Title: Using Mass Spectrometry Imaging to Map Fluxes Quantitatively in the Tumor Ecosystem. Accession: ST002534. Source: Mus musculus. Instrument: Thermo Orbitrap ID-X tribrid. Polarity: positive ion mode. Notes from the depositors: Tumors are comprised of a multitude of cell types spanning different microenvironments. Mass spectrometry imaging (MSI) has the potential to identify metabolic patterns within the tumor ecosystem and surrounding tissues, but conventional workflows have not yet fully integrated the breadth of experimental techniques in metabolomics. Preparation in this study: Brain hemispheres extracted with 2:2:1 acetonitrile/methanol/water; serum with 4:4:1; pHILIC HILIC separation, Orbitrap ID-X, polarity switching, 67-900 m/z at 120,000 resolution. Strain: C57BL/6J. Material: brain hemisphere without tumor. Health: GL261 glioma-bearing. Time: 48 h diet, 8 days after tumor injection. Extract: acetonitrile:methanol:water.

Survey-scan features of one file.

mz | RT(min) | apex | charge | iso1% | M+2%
806.570 | 4.86 | 3.7e3 | - | - | -
736.576 | 4.86 | 2.4e3 | - | - | -
167.076 | 4.89 | 1.7e4 | - | - | -
114.091 | 4.89 | 1.4e4 | - | - | -
90.091 | 4.89 | 9.1e3 | - | - | -
217.154 | 4.89 | 7.6e3 | - | - | -
356.218 | 4.89 | 6.6e3 | - | - | -
170.086 | 4.89 | 6.5e3 | - | - | -
366.133 | 4.89 | 6.5e3 | - | - | -
198.124 | 4.89 | 5.3e3 | - | - | -
125.107 | 4.89 | 5.1e3 | - | - | -
163.133 | 4.89 | 5.1e3 | - | - | -
96.044 | 4.89 | 5.0e3 | - | - | -
87.044 | 4.89 | 4.4e3 | - | - | -
290.160 | 4.89 | 4.4e3 | - | - | -
474.002 | 4.89 | 4.2e3 | - | - | -
116.037 | 4.89 | 4.2e3 | - | - | -
394.207 | 4.89 | 4.1e3 | - | - | -
196.097 | 4.89 | 4.0e3 | - | - | -
369.142 | 4.89 | 3.4e3 | - | - | -
415.211 | 4.89 | 2.8e3 | - | - | -
228.195 | 4.89 | 2.8e3 | - | - | -
692.602 | 4.89 | 2.4e3 | - | - | -
205.146 | 4.92 | 3.3e4 | - | - | -
116.069 | 4.92 | 3.1e4 | - | - | -
203.139 | 4.92 | 2.5e4 | 1 | 25 | -
88.112 | 4.92 | 1.7e4 | - | - | -
371.157 | 4.92 | 1.2e4 | - | - | -
86.060 | 4.92 | 9.9e3 | - | - | -
370.154 | 4.92 | 8.2e3 | - | - | -
369.150 | 4.92 | 5.5e3 | - | - | -
551.980 | 4.92 | 5.1e3 | - | - | -
90.021 | 4.92 | 5.0e3 | - | - | -
793.556 | 4.92 | 4.1e3 | - | - | -
222.097 | 4.92 | 3.9e3 | - | - | -
400.244 | 4.92 | 3.9e3 | - | - | -
329.174 | 4.92 | 3.7e3 | - | - | -
163.075 | 4.92 | 3.5e3 | - | - | -
276.066 | 4.92 | 2.7e3 | - | - | -
152.082 | 4.92 | 2.7e3 | - | - | -
163.053 | 4.96 | 1.2e4 | - | - | -
115.087 | 4.96 | 4.9e3 | - | - | -
219.161 | 4.96 | 2.4e3 | - | - | -
121.086 | 4.99 | 7.6e4 | - | - | -
160.097 | 4.99 | 5.3e4 | 1 | 7 | -
70.065 | 4.99 | 4.6e4 | - | - | -
245.126 | 4.99 | 1.8e4 | - | - | -
215.139 | 4.99 | 6.9e3 | - | - | -
246.129 | 4.99 | 5.6e3 | - | - | -
80.045 | 4.99 | 4.9e3 | - | - | -
534.860 | 4.99 | 4.9e3 | - | - | -
176.128 | 4.99 | 4.7e3 | - | - | -
243.119 | 4.99 | 3.8e3 | - | - | -
75.055 | 4.99 | 2.4e3 | - | - | -
137.065 | 4.99 | 2.4e3 | - | - | -
117.072 | 5.02 | 4.5e4 | - | - | -
73.075 | 5.02 | 2.7e4 | - | - | -
247.104 | 5.02 | 2.2e4 | - | - | -
240.109 | 5.02 | 1.3e4 | 1 | 28 | -
103.075 | 5.02 | 1.1e4 | - | - | -
791.181 | 5.02 | 1.0e4 | 1 | 76 | -
145.133 | 5.02 | 1.0e4 | - | - | -
145.985 | 5.02 | 1.0e4 | - | - | -
147.984 | 5.02 | 7.7e3 | - | - | -
808.146 | 5.02 | 6.9e3 | - | - | -
141.999 | 5.02 | 6.3e3 | - | - | -
74.096 | 5.02 | 5.8e3 | - | - | -
244.122 | 5.02 | 5.4e3 | - | - | -
423.183 | 5.02 | 5.2e3 | - | - | -
456.883 | 5.02 | 4.6e3 | - | - | -
216.123 | 5.02 | 4.1e3 | - | - | -
80.024 | 5.02 | 3.6e3 | - | - | -
204.098 | 5.02 | 3.4e3 | - | - | -
168.069 | 5.02 | 3.4e3 | - | - | -
215.094 | 5.02 | 2.8e3 | - | - | -
112.076 | 5.02 | 2.6e3 | - | - | -
786.165 | 5.05 | 4.7e4 | 1 | 34 | 10
198.089 | 5.05 | 2.8e4 | 1 | 11 | -
95.060 | 5.05 | 1.0e4 | - | - | -
100.075 | 5.05 | 9.3e3 | - | - | -
120.081 | 5.05 | 7.9e3 | - | - | -
152.070 | 5.05 | 4.8e3 | - | - | -
117.067 | 5.05 | 3.2e3 | - | - | -
74.078 | 5.08 | 6.9e4 | - | - | -
117.068 | 5.08 | 1.2e4 | - | - | -
194.048 | 5.08 | 5.7e3 | - | - | -
327.159 | 5.11 | 1.4e4 | - | - | -
118.123 | 5.11 | 4.5e3 | - | - | -
126.055 | 5.11 | 4.3e3 | - | - | -
130.966 | 5.11 | 3.8e3 | - | - | -
198.953 | 5.11 | 3.1e3 | - | - | -
250.068 | 5.15 | 6.7e4 | 1 | 23 | 22
247.058 | 5.15 | 6.6e4 | 1 | 18 | -
114.066 | 5.15 | 4.8e4 | - | - | -
190.143 | 5.15 | 3.0e4 | - | - | -
275.060 | 5.15 | 2.3e4 | - | - | -
269.040 | 5.15 | 1.7e4 | - | - | -
272.050 | 5.15 | 1.6e4 | - | - | -
176.031 | 5.15 | 1.6e4 | - | - | -
155.066 | 5.15 | 1.4e4 | - | - | -
103.956 | 5.15 | 1.3e4 | - | - | -
219.019 | 5.15 | 1.2e4 | - | - | -
158.154 | 5.15 | 1.2e4 | - | - | -
173.021 | 5.15 | 1.1e4 | - | - | -
145.134 | 5.15 | 8.9e3 | - | - | -
123.080 | 5.15 | 7.4e3 | - | - | -
111.055 | 5.15 | 5.6e3 | - | - | -
132.065 | 5.15 | 3.7e3 | - | - | -
274.056 | 5.15 | 3.4e3 | - | - | -
138.091 | 5.18 | 2.3e4 | - | - | -
276.139 | 5.18 | 2.1e4 | - | - | -
284.093 | 5.18 | 1.2e4 | - | - | -
98.983 | 5.18 | 1.2e4 | - | - | -
153.054 | 5.18 | 1.1e4 | - | - | -
106.053 | 5.18 | 1.1e4 | - | - | -
128.071 | 5.18 | 9.2e3 | - | - | -
83.060 | 5.18 | 8.0e3 | - | - | -
237.911 | 5.18 | 6.9e3 | - | - | -
252.145 | 5.18 | 6.8e3 | - | - | -
277.167 | 5.18 | 5.5e3 | - | - | -
242.066 | 5.18 | 5.4e3 | - | - | -
212.897 | 5.18 | 5.2e3 | - | - | -
95.013 | 5.18 | 4.9e3 | - | - | -
200.237 | 5.18 | 4.3e3 | - | - | -
124.039 | 5.18 | 4.3e3 | - | - | -
210.899 | 5.18 | 4.2e3 | - | - | -
115.086 | 5.18 | 3.1e3 | - | - | -
287.109 | 5.21 | 2.6e4 | - | - | -
204.026 | 5.21 | 2.1e4 | - | - | -
146.079 | 5.21 | 1.7e4 | - | - | -
114.091 | 5.21 | 1.6e4 | - | - | -
156.070 | 5.21 | 1.3e4 | - | - | -
90.091 | 5.21 | 1.1e4 | - | - | -
121.965 | 5.21 | 8.3e3 | - | - | -
309.091 | 5.21 | 6.0e3 | - | - | -
86.096 | 5.21 | 5.6e3 | - | - | -
306.081 | 5.24 | 4.7e4 | 1 | 16 | -
155.067 | 5.24 | 4.2e4 | - | - | -
123.964 | 5.24 | 3.0e4 | - | - | -
100.076 | 5.24 | 2.8e4 | - | - | -
288.112 | 5.24 | 2.7e4 | - | - | -
130.159 | 5.24 | 2.4e4 | - | - | -
311.098 | 5.24 | 2.1e4 | - | - | -
88.112 | 5.24 | 2.1e4 | - | - | -
153.041 | 5.24 | 2.1e4 | - | - | -
133.061 | 5.24 | 1.0e4 | - | - | -
226.008 | 5.24 | 9.8e3 | - | - | -
188.070 | 5.24 | 9.8e3 | - | - | -
88.076 | 5.24 | 9.1e3 | - | - | -
105.954 | 5.24 | 8.7e3 | - | - | -
146.092 | 5.24 | 8.6e3 | - | - | -
344.091 | 5.24 | 8.4e3 | - | - | -
282.003 | 5.24 | 6.8e3 | - | - | -
206.154 | 5.24 | 6.1e3 | - | - | -
170.090 | 5.27 | 5.5e4 | - | - | -
123.055 | 5.27 | 4.0e4 | - | - | -
229.155 | 5.27 | 3.6e4 | - | - | -
174.033 | 5.27 | 3.1e4 | - | - | -
136.062 | 5.27 | 3.0e4 | - | - | -
95.060 | 5.27 | 2.3e4 | - | - | -
172.116 | 5.27 | 1.2e4 | - | - | -
132.102 | 5.27 | 1.2e4 | - | - | -
143.082 | 5.27 | 1.1e4 | - | - | -
93.045 | 5.27 | 1.0e4 | - | - | -
132.056 | 5.27 | 1.0e4 | - | - | -
393.831 | 5.27 | 1.0e4 | - | - | -
147.984 | 5.27 | 9.8e3 | - | - | -
261.058 | 5.27 | 7.9e3 | - | - | -
119.048 | 5.30 | 6.3e4 | - | - | -
118.064 | 5.30 | 4.9e4 | - | - | -
163.109 | 5.30 | 4.9e4 | - | - | -
189.123 | 5.30 | 3.9e4 | - | - | -
116.143 | 5.30 | 2.0e4 | - | - | -
86.060 | 5.30 | 1.7e4 | - | - | -
265.139 | 5.30 | 1.5e4 | - | - | -
213.073 | 5.30 | 8.9e3 | - | - | -
108.068 | 5.30 | 6.5e3 | - | - | -
191.130 | 5.34 | 5.0e4 | - | - | -
137.046 | 5.34 | 1.6e4 | - | - | -
291.155 | 5.34 | 1.4e4 | - | - | -
162.101 | 5.37 | 3.3e4 | - | - | -
112.051 | 5.37 | 2.9e4 | - | - | -
85.028 | 5.37 | 2.9e4 | - | - | -
162.094 | 5.37 | 2.9e4 | - | - | -
264.135 | 5.37 | 1.3e4 | - | - | -
249.116 | 5.37 | 1.3e4 | - | - | -
137.060 | 5.37 | 1.3e4 | - | - | -
109.065 | 5.37 | 1.1e4 | - | - | -
182.077 | 5.40 | 6.4e4 | - | - | -
247.165 | 5.40 | 6.3e4 | - | - | -
350.121 | 5.40 | 6.1e4 | - | - | -
123.043 | 5.40 | 3.4e4 | - | - | -
147.042 | 5.40 | 3.3e4 | - | - | -
87.044 | 5.40 | 2.4e4 | - | - | -
266.142 | 5.40 | 2.2e4 | - | - | -
88.112 | 5.40 | 2.2e4 | - | - | -
95.048 | 5.40 | 2.0e4 | - | - | -
251.123 | 5.40 | 2.0e4 | - | - | -
121.065 | 5.40 | 1.8e4 | - | - | -
133.063 | 5.40 | 1.7e4 | - | - | -
